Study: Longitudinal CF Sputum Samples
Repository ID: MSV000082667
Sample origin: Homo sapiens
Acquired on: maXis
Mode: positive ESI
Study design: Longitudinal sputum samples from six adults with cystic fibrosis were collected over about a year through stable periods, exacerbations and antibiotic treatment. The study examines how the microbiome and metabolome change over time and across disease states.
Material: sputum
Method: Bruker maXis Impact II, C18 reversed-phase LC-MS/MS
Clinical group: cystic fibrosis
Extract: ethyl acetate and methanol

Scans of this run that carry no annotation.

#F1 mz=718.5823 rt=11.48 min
main peaks [20-100%]: 184.0729 282.2810 300.2917 538.5197. other peaks [0-20%]: 123.0382 137.0550 193.0824 211.0924 239.2328 264.2693 265.2502 301.2908 311.1449 318.2988 339.2907 341.1588 520.5074 539.5283 556.5323 557.5280.

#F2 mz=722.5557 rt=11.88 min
main peaks [20-100%]: 184.0719 722.5546. other peaks [0-20%]: 123.0379 124.9972 137.0559 164.0077 179.1037 181.0833 185.0766 193.0806 195.1008 197.0747 221.1126 223.0955 237.1059 253.1046 253.1432 255.1185 319.1520 329.1530 352.1713 353.1582 365.1883 367.1671 605.5521 720.5737.

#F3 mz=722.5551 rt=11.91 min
main peaks [20-100%]: 184.0730 722.5549. other peaks [0-20%]: 86.0931 109.0991 121.0601 123.0380 124.9992 137.0569 181.0822 185.0738 193.0852 195.0995 197.0752 209.0789 211.0956 221.1169 235.1320 237.1069 251.1225 255.1180 323.1491 329.1566 341.1540 351.1414 361.2750 381.1855 385.1847 605.5503.

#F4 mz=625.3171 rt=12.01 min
main peaks [20-100%]: 123.0386 137.0547 209.0754 622.0287. other peaks [0-20%]: 109.0975 181.0798 183.0593 193.0869 195.0981 197.0733 207.0994 221.1167 223.0898 237.1089 249.1030 251.1269 253.1041 255.1236 274.9347 277.1087 277.1446 307.1508 309.1292 311.1454 323.1463 325.1602 329.1695 339.1814 341.1552 365.1565 385.1891 475.9934 477.9968 540.0067 558.0190 623.0306.

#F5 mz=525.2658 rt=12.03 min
main peaks [20-100%]: 85.0594 97.0628 109.0969 111.1122 123.0384 123.1171 137.0559 165.0504 177.0880 179.0686 181.0818 184.0703 209.0767 221.1151 223.0936 235.1306 237.1116 239.0879 251.1246 251.1580 267.1192 279.1191 279.1546 281.0992 281.1335 283.1186 295.1539 311.1485 325.1667 337.1654 339.1367 339.1782 523.2248 523.2825 523.3222 525.2694.

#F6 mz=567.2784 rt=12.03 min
main peaks [20-100%]: 123.0397 137.0531 181.0820 209.0771 282.2814 283.2832 310.3117. other peaks [0-20%]: 121.0592 165.0863 177.0867 179.1026 191.0665 195.0965 197.0742 205.0815 207.0978 223.0924 235.1286 237.1097 251.1229 253.1058 265.1069 267.1162 279.1239 281.1327 295.1549 299.3055 307.1927 309.1689 309.3283 311.1547 311.3138 319.1952 325.1599 327.3380 565.2870.

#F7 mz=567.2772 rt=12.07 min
main peaks [20-100%]: 221.1154 282.2790 310.3105. other peaks [0-20%]: 109.0972 121.0593 123.0383 137.0551 165.0515 179.0677 179.1028 181.0797 191.0702 193.0825 195.0996 209.0793 211.0932 223.0919 235.1287 237.1080 251.1266 253.1040 279.1233 279.1547 281.1349 283.2839 295.1490 299.3162 305.1767 307.1523 309.1303 311.3225 323.1493 324.1887 327.3370 564.6212 565.3312.

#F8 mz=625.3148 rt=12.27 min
main peaks [20-100%]: 123.0398 137.0548 622.0297 623.0347. other peaks [0-20%]: 138.0622 164.0801 181.0797 183.0630 193.0824 197.0795 209.0776 221.1119 223.0968 235.1320 237.1119 251.1289 253.1040 253.1413 255.1197 265.1068 295.1181 295.1543 309.1712 311.1501 311.1856 321.1745 325.1653 337.1652 339.1367 355.1758 365.1577 369.1885 379.1772 381.1870 385.1847 540.0016.

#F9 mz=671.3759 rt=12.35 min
main peaks [20-100%]: 123.0386 671.3824. other peaks [0-20%]: 137.0511 177.0895 179.0657 181.0831 183.0617 195.0946 197.0773 207.0973 209.0759 221.1185 223.0957 235.1331 237.1116 237.1476 239.0898 251.1262 253.1050 255.1184 265.1050 295.1143 295.1573 309.1257 311.1471 313.1573 325.1609 329.1585 341.1557 353.1586 363.1782 365.1931 369.1916 413.1742 669.3491 669.4974.

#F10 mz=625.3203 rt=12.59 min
main peaks [20-100%]: 123.0378 137.0561 181.0841 209.0775 237.1078 622.0314. other peaks [0-20%]: 121.0571 153.0502 165.0527 177.0873 183.0597 195.0954 197.0776 205.0722 207.0972 211.0960 221.1131 223.0941 235.1332 253.1050 255.1198 267.1226 293.1691 295.1479 307.1573 309.1679 311.1530 313.1607 323.1430 329.1534 337.1310 337.1646 341.1600 393.9725 540.0076 623.0319.

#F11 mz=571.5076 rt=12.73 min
main peaks [20-100%]: 571.5064. other peaks [0-20%]: 121.0595 123.0387 137.0562 151.0693 153.0519 163.0736 165.0475 179.0669 181.0818 193.0818 197.0788 209.0753 223.0944 235.1297 237.1102 251.1241 253.1040 255.1229 265.1054 267.1226 271.1119 279.1183 279.1559 281.1404 293.1342 295.1541 297.1299 313.1636 325.1281 325.1642 327.1768 329.1601 341.1556 383.2024 569.4920.

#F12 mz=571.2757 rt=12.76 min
main peaks [20-100%]: 121.0610 123.0387 137.0555 181.0805 183.0633 193.0811 195.0996 197.0794 209.0788 221.1230 223.0951 237.1084 255.1222 295.1516 311.1544 313.1647 325.1641 569.4941. other peaks [0-20%]: 121.0997 122.0271 165.0490 177.0864 179.1052 211.0930 235.1278 251.1309 253.1036 265.1417 293.1777 295.1200 297.1327 309.1671 323.1524 329.1619 569.3236 571.2697.

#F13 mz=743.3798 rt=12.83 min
main peaks [20-100%]: 123.0387 137.0543 181.0836 184.0726 237.1085 253.1051 255.1188 605.5525 606.5566. other peaks [0-20%]: 95.0810 153.0512 179.0663 179.1045 183.0651 193.0866 194.0870 195.0972 209.0787 223.0924 251.1234 267.1193 277.1800 283.1194 293.1366 293.1693 309.1698 323.1466 381.1897 383.1694 383.2032 385.1847 387.2019 395.2077 399.1953 425.2159 741.6106.

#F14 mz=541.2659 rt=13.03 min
main peaks [20-100%]: 123.0384 264.2688 265.2715. other peaks [0-20%]: 121.0594 125.0175 137.0562 165.0512 179.0644 179.1030 181.0823 193.0802 195.0976 197.0767 207.0987 209.0759 211.0949 221.1133 223.0914 237.1093 251.0924 252.2679 255.1195 266.2711 267.1205 277.1896 282.2826 283.1187 293.1770 295.1545.

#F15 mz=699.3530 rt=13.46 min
main peaks [20-100%]: 184.0725. other peaks [0-20%]: 86.0933 121.0573 123.0396 137.0559 165.0514 181.0825 183.0610 185.0735 193.0828 195.0982 197.0773 209.0824 223.0944 237.1102 251.1268 253.1048 255.1226 267.1187 321.1664 325.1589 329.1595 339.2934 349.2043 369.1964 381.1865 385.1860 397.1823.

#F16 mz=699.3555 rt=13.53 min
main peaks [20-100%]: 184.0728. other peaks [0-20%]: 123.0383 137.0548 165.0524 181.0817 185.0724 193.0838 195.0988 197.0762 209.0789 223.0920 235.1319 237.1078 251.1240 253.1120 255.1202 267.1227 295.1522 313.1638 327.1453 329.1545 339.2884 341.1537 367.1711 381.1939 385.1840 397.1803 697.6270.

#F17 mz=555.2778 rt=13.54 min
main peaks [20-100%]: 121.0583 123.0393 137.0557 153.0519 179.0672 179.1041 181.0826 193.0803 195.0981 196.1011 197.0788 209.0789 221.1158 223.0932 237.1128 239.1182 251.0934 251.1250 253.1036 253.1416 255.1229 267.1230 281.1346 293.1371 293.1753 295.1161 295.1517 296.1566 297.1702 309.1644 311.1474 313.1599 325.1704 329.1474 339.1742 367.1759.

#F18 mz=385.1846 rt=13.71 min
main peaks [20-100%]: 121.0586 123.0388 137.0538 181.0827 183.0618 197.0745 255.1205. other peaks [0-20%]: 124.0430 125.0192 135.0766 138.0591 139.0754 164.0822 165.0488 167.0304 179.0649 179.1015 195.0572 195.0992 196.0680 207.0960 209.0780 223.0903 225.0721 237.1057 251.1315 253.0997 253.1380 293.1383 295.1474 311.1490 383.2028.

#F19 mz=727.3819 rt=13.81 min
main peaks [20-100%]: 123.0376 542.4958 685.4370 686.4374. other peaks [0-20%]: 137.0548 146.9788 163.0693 181.0816 183.0597 193.0851 195.0991 197.0782 209.0788 223.0938 237.1097 251.1244 253.1025 253.1447 255.1223 267.1214 295.1508 311.1457 327.1764 337.2726 341.1647 365.1990 367.1725 369.1819 381.1904 385.1822 386.1835 427.2313 543.4943 666.4865 687.4451 725.6082.

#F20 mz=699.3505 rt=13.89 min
main peaks [20-100%]: 123.0374 184.0715. other peaks [0-20%]: 124.9950 137.0548 165.0506 179.1048 181.0828 183.0644 195.0968 196.0735 197.0754 207.0965 209.0774 211.0956 233.1178 237.1072 237.1471 239.0872 251.1311 253.1050 255.1236 267.1219 281.1354 295.1532 323.1788 325.1592 329.1606 335.1814 337.1641 349.1975 355.1718 367.1670 367.2108 381.1910 385.1829 697.6064.

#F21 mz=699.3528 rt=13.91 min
main peaks [20-100%]: 123.0384 137.0555 184.0716. other peaks [0-20%]: 138.0596 164.0766 165.0523 179.0652 181.0835 183.0627 185.0760 193.0845 197.0779 209.0783 221.1169 223.0943 239.1243 249.1091 253.0987 255.1175 265.1050 267.1221 279.1212 293.1351 295.1191 309.1730 325.1631 329.1619 337.1609 341.1591 353.1581 381.1894 383.2058 385.1955 387.2041 397.1882 697.3422.
